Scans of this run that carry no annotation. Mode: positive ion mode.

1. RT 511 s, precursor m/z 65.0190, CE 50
(63.074) 999
(50.996) 896
(57.827) 848
(57.303) 842
(59.313) 832
(41.541) 830
(58.472) 827
(54.842) 819
(41.090) 812
(43.906) 806

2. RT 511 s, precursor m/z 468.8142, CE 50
(80.948) 999
(231.249) 348
(228.435) 303
(90.977) 293

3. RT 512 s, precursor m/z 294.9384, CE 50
(90.977) 999
(91.980) 442
(89.351) 431
(78.756) 412
(206.586) 407
(129.681) 394
(137.784) 391
(202.492) 383

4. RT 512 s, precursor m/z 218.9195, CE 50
(82.945) 999
(90.977) 196
(80.948) 34

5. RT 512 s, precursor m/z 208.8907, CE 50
(82.945) 999
(80.948) 981
(81.004) 425
(103.269) 382
(53.544) 349
(137.387) 331
(69.688) 326

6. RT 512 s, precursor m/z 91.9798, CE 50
(41.335) 999
(70.919) 972
(49.392) 853
(56.044) 797

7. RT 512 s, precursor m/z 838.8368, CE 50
(226.952) 999
(90.977) 894
(158.964) 449
(362.926) 149
(226.980) 59
(430.914) 48
(294.939) 41
(226.929) 21

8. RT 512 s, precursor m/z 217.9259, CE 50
(80.948) 999
(60.608) 130
(68.963) 127
(93.264) 118

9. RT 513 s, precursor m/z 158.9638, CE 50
(90.977) 999

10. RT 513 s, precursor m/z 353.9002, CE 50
(80.948) 999
(253.926) 423
(301.569) 353
(172.897) 351
(76.791) 344
(50.603) 332
(50.267) 325

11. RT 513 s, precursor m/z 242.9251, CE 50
(152.291) 999
(111.600) 994
(132.620) 965

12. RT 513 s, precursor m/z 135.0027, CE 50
(94.439) 999
(48.321) 954
(64.326) 911

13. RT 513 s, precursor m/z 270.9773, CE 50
(135.003) 999
(139.054) 491
(90.165) 483
(126.328) 452
(51.686) 442
(125.022) 417
(52.165) 415
(64.259) 392
(68.642) 391
(105.497) 385

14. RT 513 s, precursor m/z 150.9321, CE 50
(45.033) 999
(82.945) 983
(51.973) 528
(51.383) 497
(56.241) 452

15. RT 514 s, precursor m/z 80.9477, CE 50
(80.948) 999
(63.632) 44
(45.691) 36
(54.034) 35
(41.268) 35

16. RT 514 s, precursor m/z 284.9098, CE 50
(80.948) 999
(90.977) 317
(54.652) 115
(57.150) 113
(258.102) 112

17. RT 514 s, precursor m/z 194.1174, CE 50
(135.044) 999
(194.117) 460
(58.065) 276
(107.049) 266
(110.029) 171

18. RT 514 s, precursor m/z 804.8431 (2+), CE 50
(226.952) 999
(1520.787) 504
(228.643) 491
(686.929) 478
(257.095) 442
(687.090) 433

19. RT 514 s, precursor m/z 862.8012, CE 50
(90.977) 999
(228.416) 863
(157.797) 740
(228.440) 709
(293.401) 698
(171.436) 668
(123.512) 621
(781.570) 614
(237.795) 582

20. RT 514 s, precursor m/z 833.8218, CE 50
(90.977) 999
(226.950) 845
(268.919) 579
(158.965) 512

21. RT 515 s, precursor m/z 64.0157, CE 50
(64.016) 999

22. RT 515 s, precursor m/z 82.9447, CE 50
(42.034) 999
(82.945) 208
(48.760) 32
(43.733) 31
(44.487) 29

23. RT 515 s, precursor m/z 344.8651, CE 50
(82.945) 999
(80.948) 851
(88.435) 773
(54.393) 753

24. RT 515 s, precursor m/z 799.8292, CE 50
(90.977) 999
(249.473) 786
(370.605) 711
(165.996) 675
(203.355) 659

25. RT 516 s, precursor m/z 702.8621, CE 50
(90.977) 999
(226.952) 906
(158.964) 443
(299.117) 35
(362.924) 34
(496.763) 33
(305.329) 30
(81.915) 29
(77.023) 29

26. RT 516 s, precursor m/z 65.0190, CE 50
(58.288) 999
(40.354) 856
(56.269) 810
(56.744) 773
(49.245) 772
(44.044) 763
(57.268) 744
(63.163) 744
(43.500) 739
(56.477) 706

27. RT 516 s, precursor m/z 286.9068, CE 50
(82.944) 999
(51.720) 652
(56.463) 619
(73.234) 617
(50.656) 583
(60.753) 556

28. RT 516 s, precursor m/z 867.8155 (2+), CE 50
(226.953) 999
(228.424) 919
(1003.362) 647
(1589.762) 611
(732.494) 606
(216.924) 581

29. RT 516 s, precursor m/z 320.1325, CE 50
(320.134) 999
(223.598) 569
(63.188) 520
(70.808) 516
(82.926) 499
(98.177) 459
(57.867) 457

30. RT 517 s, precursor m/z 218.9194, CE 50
(82.945) 999
(90.977) 198
(182.725) 79
(94.150) 71
(108.405) 69

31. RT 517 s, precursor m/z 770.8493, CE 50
(90.977) 999
(226.951) 920
(158.964) 445
(270.167) 63
(362.927) 60
(315.856) 57
(548.189) 52
(117.983) 50

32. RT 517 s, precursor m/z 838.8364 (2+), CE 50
(226.951) 999
(158.964) 390
(362.927) 198
(295.649) 65
(152.629) 60
(164.082) 57

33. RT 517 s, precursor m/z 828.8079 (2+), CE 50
(226.952) 999
(216.923) 837
(158.964) 630
(352.897) 410
(202.156) 150
(458.793) 150

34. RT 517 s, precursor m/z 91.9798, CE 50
(67.522) 999
(47.904) 933
(80.173) 894

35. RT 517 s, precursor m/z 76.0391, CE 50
(55.561) 999

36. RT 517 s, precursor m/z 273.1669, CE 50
(273.168) 999
(160.340) 596
(73.419) 566
(231.743) 548
(115.537) 544
(57.823) 542
(68.467) 542
(146.419) 541
(76.104) 510

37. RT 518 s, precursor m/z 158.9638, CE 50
(90.977) 999
(72.081) 44
(116.979) 37

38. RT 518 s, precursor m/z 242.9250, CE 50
(99.777) 999
(84.864) 982
(51.175) 845
(67.493) 810

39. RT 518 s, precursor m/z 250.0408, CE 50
(235.018) 999
(250.041) 671
(135.079) 392
(134.071) 235
(100.916) 217

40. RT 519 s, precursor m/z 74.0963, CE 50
(74.096) 999
(46.065) 103

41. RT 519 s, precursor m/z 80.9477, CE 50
(80.948) 999
(54.034) 227
(55.609) 205
(49.661) 197

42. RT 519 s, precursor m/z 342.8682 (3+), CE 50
(523.990) 999
(535.906) 923
(144.471) 865
(347.307) 823
(185.619) 818

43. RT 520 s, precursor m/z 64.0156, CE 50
(64.016) 999
(49.155) 260
(62.278) 206

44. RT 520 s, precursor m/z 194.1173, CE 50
(135.044) 999
(194.117) 591
(58.065) 281
(107.050) 211

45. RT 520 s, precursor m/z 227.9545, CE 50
(91.981) 999
(90.977) 933
(172.300) 927
(167.899) 910
(61.258) 856

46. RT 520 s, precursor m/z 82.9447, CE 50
(42.034) 999
(82.945) 40
(57.882) 34
(68.544) 34
(57.260) 33
(43.571) 31
(62.231) 31
(59.739) 30
(61.527) 29
(79.254) 27

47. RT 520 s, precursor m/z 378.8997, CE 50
(298.283) 999
(269.210) 956
(136.270) 882
(139.338) 863
(212.724) 812
(152.473) 797
(53.544) 794

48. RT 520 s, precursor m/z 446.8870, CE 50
(258.805) 999
(205.596) 973
(55.854) 937
(50.563) 870

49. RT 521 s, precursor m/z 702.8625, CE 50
(226.952) 999
(90.977) 959
(158.964) 375
(242.840) 321
(562.193) 300
(426.450) 254

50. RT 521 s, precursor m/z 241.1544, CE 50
(241.155) 999
(59.659) 256
(170.759) 226
(119.055) 191
(75.782) 167

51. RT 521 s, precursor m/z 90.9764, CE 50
(90.977) 999
(54.043) 877

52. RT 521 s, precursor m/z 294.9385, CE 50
(90.977) 999
(84.275) 256
(74.210) 241
(53.044) 226
(54.493) 225
(107.088) 201
(86.518) 185

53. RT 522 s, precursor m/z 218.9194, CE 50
(82.945) 999
(90.977) 260
(66.185) 172

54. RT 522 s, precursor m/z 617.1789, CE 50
(617.181) 999
(499.153) 858
(498.148) 720
(558.168) 566
(372.913) 169
(137.147) 152
(77.879) 148
(217.200) 145
(82.945) 130

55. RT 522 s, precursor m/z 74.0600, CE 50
(46.065) 999
(74.060) 78

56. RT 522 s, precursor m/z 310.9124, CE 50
(81.581) 999
(51.711) 936
(183.042) 930
(118.627) 904

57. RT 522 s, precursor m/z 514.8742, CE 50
(327.214) 999
(70.062) 956
(296.712) 941
(221.884) 841

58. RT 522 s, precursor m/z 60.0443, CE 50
(60.044) 999
(43.018) 374
(42.034) 26
(41.701) 10

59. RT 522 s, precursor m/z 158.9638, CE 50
(90.977) 999
(72.081) 501
(139.869) 251
(46.187) 234
(129.541) 225

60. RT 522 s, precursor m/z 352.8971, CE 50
(90.977) 999
(80.948) 812
(75.435) 299
(147.537) 242

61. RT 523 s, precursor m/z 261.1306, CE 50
(261.131) 999
(84.045) 898
(86.097) 875
(65.915) 285
(112.028) 281
(53.008) 240

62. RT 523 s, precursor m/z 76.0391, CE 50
(76.039) 999
(45.515) 554
(70.005) 428

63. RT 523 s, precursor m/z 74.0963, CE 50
(74.096) 999
(46.065) 99

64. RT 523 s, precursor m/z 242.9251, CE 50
(77.178) 999
(203.931) 969
(94.583) 959
(71.755) 855

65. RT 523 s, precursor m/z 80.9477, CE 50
(80.948) 999
(46.107) 454
(45.247) 426

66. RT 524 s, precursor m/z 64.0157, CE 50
(55.657) 999

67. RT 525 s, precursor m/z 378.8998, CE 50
(350.505) 999
(109.890) 958
(350.576) 829
(136.632) 774

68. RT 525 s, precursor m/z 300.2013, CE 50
(164.998) 999
(89.060) 942
(202.214) 887
(199.148) 872
(84.911) 844

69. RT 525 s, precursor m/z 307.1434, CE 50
(94.674) 999
(103.901) 951
(89.285) 905
(237.803) 905
(246.007) 894
(96.840) 876
(100.814) 863
(91.130) 855

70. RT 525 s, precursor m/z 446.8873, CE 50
(361.030) 999
(61.683) 998
(401.472) 984
(218.393) 972
(88.729) 950
(71.405) 820

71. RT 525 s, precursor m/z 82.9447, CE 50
(42.034) 999
(76.127) 30

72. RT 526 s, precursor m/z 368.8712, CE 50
(146.005) 999
(107.887) 770
(202.901) 762
(183.021) 713

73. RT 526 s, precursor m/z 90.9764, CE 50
(68.018) 999
(75.815) 939
(60.419) 879

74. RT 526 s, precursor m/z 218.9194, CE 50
(82.945) 999
(156.396) 351
(51.500) 346
(63.509) 339
(69.524) 336
(106.684) 332
(91.390) 305

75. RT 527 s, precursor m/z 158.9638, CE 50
(90.977) 999
(44.050) 891
(72.081) 703
(55.981) 514

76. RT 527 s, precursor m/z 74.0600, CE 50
(46.065) 999
(74.060) 47

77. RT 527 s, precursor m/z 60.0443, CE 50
(60.044) 999
(43.018) 354
(42.034) 14
(43.441) 12
(56.464) 10

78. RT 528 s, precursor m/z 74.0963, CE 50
(74.096) 999
(46.065) 103

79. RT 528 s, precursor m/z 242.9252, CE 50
(111.527) 999
(96.571) 933
(102.068) 932
(79.663) 909
(196.761) 869

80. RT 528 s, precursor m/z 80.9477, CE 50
(80.948) 999
(70.272) 669
(71.934) 634
(41.710) 616

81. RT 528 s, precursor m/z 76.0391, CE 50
(48.927) 999
(45.671) 896

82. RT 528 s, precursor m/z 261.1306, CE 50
(261.132) 999
(84.044) 782
(86.097) 766
(158.857) 332

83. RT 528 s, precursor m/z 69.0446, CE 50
(69.045) 999
(40.079) 138
(50.464) 133
(61.753) 105

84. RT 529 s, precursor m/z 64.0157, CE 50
(41.413) 999
(48.252) 941
(50.640) 846
(47.367) 845

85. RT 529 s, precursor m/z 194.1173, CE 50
(135.044) 999
(194.118) 441
(58.065) 231
(107.050) 91
(146.163) 73

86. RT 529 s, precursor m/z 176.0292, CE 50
(176.029) 999
(171.789) 684
(121.951) 668

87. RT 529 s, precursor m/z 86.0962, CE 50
(86.097) 999
(58.065) 323

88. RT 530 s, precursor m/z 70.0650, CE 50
(70.065) 999
(42.098) 139

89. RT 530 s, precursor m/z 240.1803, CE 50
(111.422) 999
(150.195) 953
(115.283) 919
(89.111) 915
(74.246) 864

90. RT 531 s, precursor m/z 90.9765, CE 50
(55.072) 999
(54.649) 836

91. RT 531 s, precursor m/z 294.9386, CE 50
(94.897) 999
(81.993) 907
(201.177) 885
(256.878) 849

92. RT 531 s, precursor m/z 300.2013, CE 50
(133.948) 999
(172.922) 975
(293.211) 863
(114.028) 854
(85.921) 851
(129.849) 811
(53.897) 808
(89.059) 807
(238.182) 777
(245.149) 776

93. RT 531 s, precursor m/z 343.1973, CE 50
(70.065) 999
(201.079) 490
(147.105) 438
(321.668) 437
(69.039) 417

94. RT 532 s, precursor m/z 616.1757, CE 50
(616.176) 999
(557.163) 868
(498.150) 838
(497.142) 562
(483.129) 177
(482.117) 110
(357.352) 54
(496.136) 53
(260.080) 48
(170.069) 45

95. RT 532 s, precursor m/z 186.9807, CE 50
(70.065) 999
(119.976) 174
(107.890) 100
(98.097) 98
(115.992) 74

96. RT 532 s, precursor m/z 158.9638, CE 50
(72.081) 999
(44.878) 691
(54.211) 613
(121.735) 608
(56.334) 575
(128.786) 563
(49.942) 495

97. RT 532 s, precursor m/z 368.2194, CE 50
(110.883) 999
(129.984) 945
(320.295) 895
(71.880) 851

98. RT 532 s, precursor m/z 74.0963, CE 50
(74.096) 999
(46.065) 101

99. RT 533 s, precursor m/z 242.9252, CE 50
(202.395) 999
(54.891) 919
(120.493) 885
(156.813) 849

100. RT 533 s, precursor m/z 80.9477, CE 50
(80.948) 999
(79.378) 704
(53.351) 595

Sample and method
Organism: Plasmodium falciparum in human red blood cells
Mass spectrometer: Thermo Orbitrap Exploris 240
Run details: strain: PfD7-GFP; health: infected; material: red blood cells; time: 12 h; treatment: vehicle (DMSO); chromatography: HILIC; Atlantis Premier BEH Z-HILIC (100 x 2.1mm, 1.7um)
Project: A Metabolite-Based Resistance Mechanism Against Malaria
